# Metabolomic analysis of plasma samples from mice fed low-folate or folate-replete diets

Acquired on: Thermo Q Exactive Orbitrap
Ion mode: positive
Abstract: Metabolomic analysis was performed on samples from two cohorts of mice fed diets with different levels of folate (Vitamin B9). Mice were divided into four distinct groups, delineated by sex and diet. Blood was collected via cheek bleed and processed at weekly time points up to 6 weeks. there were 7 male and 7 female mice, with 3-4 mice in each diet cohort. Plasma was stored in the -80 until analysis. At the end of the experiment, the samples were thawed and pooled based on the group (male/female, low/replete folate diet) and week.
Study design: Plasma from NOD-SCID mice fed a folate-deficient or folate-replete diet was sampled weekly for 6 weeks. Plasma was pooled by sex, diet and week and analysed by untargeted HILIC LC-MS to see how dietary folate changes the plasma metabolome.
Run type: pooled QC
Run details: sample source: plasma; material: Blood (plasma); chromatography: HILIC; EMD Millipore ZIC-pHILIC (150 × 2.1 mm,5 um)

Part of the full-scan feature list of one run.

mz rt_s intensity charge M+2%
114.066 539 2.1e6 - -
343.164 539 1.9e6 1 -
164.085 539 1.4e6 - -
83.060 539 6.8e5 - -
441.162 540 2.2e6 1 -
710.785 540 6.2e5 - -
132.067 543 1.3e7 1 -
94.062 543 1.5e6 - -
229.129 543 6.7e5 - -
86.060 544 7.7e5 - -
129.066 545 1.6e6 - -
385.003 546 1.0e6 - -
744.631 546 6.4e5 - -
230.096 547 2.0e6 1 -
616.175 547 1.1e6 1 -
203.053 549 3.8e7 1 1
391.101 549 7.0e6 1 3
244.079 549 3.1e6 1 -
281.030 549 2.5e6 - -
234.077 550 1.5e7 - -
307.026 550 4.4e6 1 -
390.105 550 1.7e6 - -
304.150 550 1.2e6 - -
306.030 550 1.1e6 - -
407.075 550 1.1e6 1 -
469.079 550 7.7e5 - -
386.146 551 1.4e6 - -
309.129 552 1.4e6 - -
212.087 552 6.9e5 - -
710.967 552 6.6e5 - -
236.073 553 6.4e5 - -
189.123 556 1.0e6 - -
151.048 557 3.6e6 - -
146.093 557 2.3e6 - -
152.032 557 1.7e6 - -
229.118 557 1.7e6 - -
169.058 558 1.6e7 1 -
191.040 558 1.1e6 - -
185.032 558 1.1e6 - -
147.072 558 7.1e5 - -
710.738 558 6.0e5 - -
171.076 559 2.5e6 1 -
130.050 560 1.5e8 1 1
84.044 560 1.1e7 1 -
131.053 560 9.2e6 1 -
148.080 560 7.4e6 1 -
148.074 560 1.1e6 - -
114.091 560 8.7e5 - -
147.076 561 1.3e8 1 1
101.071 561 3.7e6 1 -
190.119 563 1.1e6 - -
131.047 563 6.8e5 - -
126.022 567 1.4e7 1 5
398.032 567 6.0e5 - -
133.061 568 2.0e6 - -
148.004 570 1.0e6 - -
365.105 571 2.1e6 1 -
169.986 571 1.3e6 - -
176.103 571 6.5e5 - -
155.043 573 1.4e6 - -
227.114 579 7.0e5 - -
203.053 580 1.2e6 - -
219.098 583 1.8e6 1 -
144.982 584 4.0e6 - -
599.949 584 7.9e5 - -
126.103 584 7.3e5 - -
106.050 587 3.6e6 - -
599.614 587 7.8e5 - -
76.039 587 6.0e5 - -
118.061 589 4.3e6 1 -
110.057 590 6.6e5 - -
148.060 595 3.8e6 1 -
154.074 595 3.7e6 - -
136.064 595 1.5e6 - -
176.103 597 5.2e7 1 1
198.085 597 1.9e7 1 -
113.071 597 3.1e6 1 -
214.059 597 2.1e6 1 9
70.065 597 7.0e5 - -
114.055 597 6.2e5 - -
141.066 597 6.1e5 - -
159.076 598 6.7e7 1 1
184.073 598 3.3e6 1 -
220.067 598 1.0e6 - -
116.071 598 1.0e6 - -
115.087 598 9.9e5 - -
177.101 598 6.2e5 - -
249.108 598 5.9e5 - -
233.915 599 7.4e5 - -
162.076 606 3.0e6 1 -
144.066 606 1.6e6 - -
139.055 606 8.4e5 - -
286.151 615 8.8e5 1 -
104.107 617 1.4e7 - -
276.119 618 7.4e6 1 1
298.101 618 9.3e5 1 -
146.980 621 1.8e6 - -
205.082 621 1.6e6 1 -
212.044 621 8.9e5 - -
104.107 622 2.1e7 1 -
305.145 622 1.1e6 1 -
90.091 622 9.3e5 - -
144.982 627 3.9e6 - -
118.086 627 1.4e6 1 -
128.954 629 6.2e5 - -
235.913 632 6.5e5 - -
241.031 638 2.1e6 1 8
263.013 638 9.1e5 - -
309.165 638 8.6e5 1 -
235.092 638 8.4e5 - -
249.045 639 8.0e5 - -
144.982 647 3.4e6 - -
276.155 648 2.0e6 1 -
308.091 653 6.7e5 - -
337.172 671 2.0e6 1 -
309.165 673 1.6e6 1 -
295.150 673 9.8e5 - -
205.118 681 9.3e5 - -
291.130 681 7.0e5 - -
175.144 682 8.0e5 - -
203.150 688 4.0e6 1 -
254.161 688 7.3e5 - -
221.150 691 7.6e5 - -
427.095 694 3.1e6 1 8
449.077 694 7.3e5 - -
304.161 698 4.4e6 - -
370.073 698 8.8e5 - -
276.155 702 2.7e6 1 -
157.170 719 1.6e6 1 -
250.051 726 1.5e6 - -
147.113 726 6.0e5 - -
189.160 736 1.7e6 1 -
142.939 739 7.2e5 - -
215.016 750 4.9e6 1 -
160.076 750 1.3e6 - -
191.139 752 7.1e6 1 -
133.097 759 7.4e6 1 -
116.071 759 6.3e6 1 -
115.087 759 1.7e6 - -
189.135 763 6.9e5 - -
137.071 771 7.1e5 - -
247.166 772 2.3e6 - -
161.128 776 4.5e6 1 -
116.071 776 2.0e6 - -
130.086 776 1.1e6 - -
234.077 783 3.7e6 - -
250.051 788 1.1e6 1 -
128.954 789 6.8e5 - -
73.065 805 8.9e5 - -
84.081 810 9.9e5 - -
169.095 816 1.6e6 - -
191.077 816 1.3e6 - -
147.113 817 1.7e7 1 -
130.086 817 1.4e7 1 1
84.081 819 1.3e6 - -
148.116 819 1.1e6 - -
155.127 821 1.3e6 - -
137.103 822 1.0e6 - -
158.092 850 9.6e5 1 -
197.101 850 8.7e5 1 -
175.119 851 6.0e7 1 -
176.116 851 8.9e5 - -
185.127 853 9.8e6 - -
130.098 853 6.8e5 - -
130.086 862 7.4e5 - -
128.954 877 8.1e5 - -
144.982 939 1.7e6 - -
118.086 939 9.7e5 - -
257.933 946 7.5e5 - -
144.982 961 1.7e6 - -
73.065 970 9.1e5 - -
125.071 970 7.1e5 - -
144.982 976 1.7e6 - -
144.982 987 1.8e6 1 -
118.086 987 1.2e6 - -
149.023 995 1.5e6 - -
118.086 1018 1.2e6 - -
144.982 1020 1.7e6 - -
146.980 1020 8.1e5 - -
212.095 1031 4.2e7 - -
144.982 1036 1.8e6 - -
214.091 1051 1.9e6 - -
118.086 1051 1.2e6 - -
250.051 1058 2.6e6 1 9
213.098 1059 3.1e6 - -
118.086 1059 1.2e6 - -
172.133 1060 7.9e5 - -
144.927 1063 6.3e5 - -
128.954 1068 8.7e6 - -
234.077 1071 7.5e6 - -
144.982 1071 1.8e6 - -
144.982 1077 1.7e6 - -
212.033 1081 3.0e6 1 -
402.882 1081 2.2e6 1 -
157.084 1081 1.8e6 1 -
530.829 1081 9.2e5 - -
592.829 1081 8.4e5 - -
464.882 1081 7.6e5 - -
420.867 1081 6.8e5 - -
614.810 1081 6.7e5 - -
128.953 1082 1.5e8 1 1
234.918 1082 3.0e7 1 1
274.910 1082 2.5e7 1 2
340.882 1082 1.2e7 1 2
168.946 1082 1.1e7 1 1
380.874 1082 6.9e6 1 -
552.811 1082 2.4e6 1 3
208.938 1082 2.3e6 - -
424.864 1082 1.9e6 1 -
252.928 1082 1.4e6 - -
213.146 1082 1.1e6 1 -
358.892 1082 1.1e6 - -
508.846 1082 9.8e5 - -
486.864 1082 9.4e5 - -
570.846 1082 7.4e5 - -
676.809 1082 6.3e5 - -
252.025 1082 6.3e5 - -
446.846 1083 4.7e6 1 3
486.838 1083 2.6e6 1 6
318.900 1083 2.4e6 - -
314.902 1083 1.5e6 - -
296.918 1083 1.3e6 - -
592.802 1083 9.1e5 - -
166.975 1084 1.3e6 - -
658.774 1084 1.1e6 1 -
128.957 1084 9.4e5 - -
636.792 1084 7.1e5 - -
128.948 1085 9.7e5 - -
144.982 1091 1.7e6 - -
89.060 1091 8.4e5 - -
258.936 1101 7.5e5 - -
324.908 1101 6.5e5 - -
144.928 1106 3.7e6 1 7
290.884 1106 6.1e5 - -
160.901 1113 3.5e6 - -
94.930 1113 7.5e5 - -
176.875 1117 2.0e6 - -
243.981 1117 1.1e6 - -
250.051 1119 1.0e7 1 8
144.982 1125 1.5e6 - -
118.086 1131 1.2e6 - -
128.954 1137 2.8e6 - -
144.982 1142 1.5e6 - -
118.086 1142 1.2e6 - -
144.982 1146 1.5e6 - -
118.086 1152 1.3e6 - -
112.087 1153 7.5e5 - -
89.060 1154 8.0e5 - -
144.982 1157 1.5e6 - -
118.086 1161 1.2e6 - -
144.982 1164 1.4e6 - -
128.954 1168 2.2e6 - -
118.086 1171 1.2e6 - -
144.982 1174 1.5e6 - -
149.023 1179 1.4e6 - -
73.065 1179 8.3e5 - -
95.060 1183 1.1e6 - -
89.060 1183 8.2e5 - -
118.086 1185 1.2e6 - -
214.091 1186 2.2e6 - -
88.076 1188 7.1e5 - -
212.095 1189 4.9e7 - -
149.023 1189 1.4e6 - -
144.982 1196 1.3e6 - -
118.086 1196 1.2e6 - -
88.076 1197 6.8e5 - -
234.077 1198 6.9e6 - -
213.098 1198 3.6e6 - -
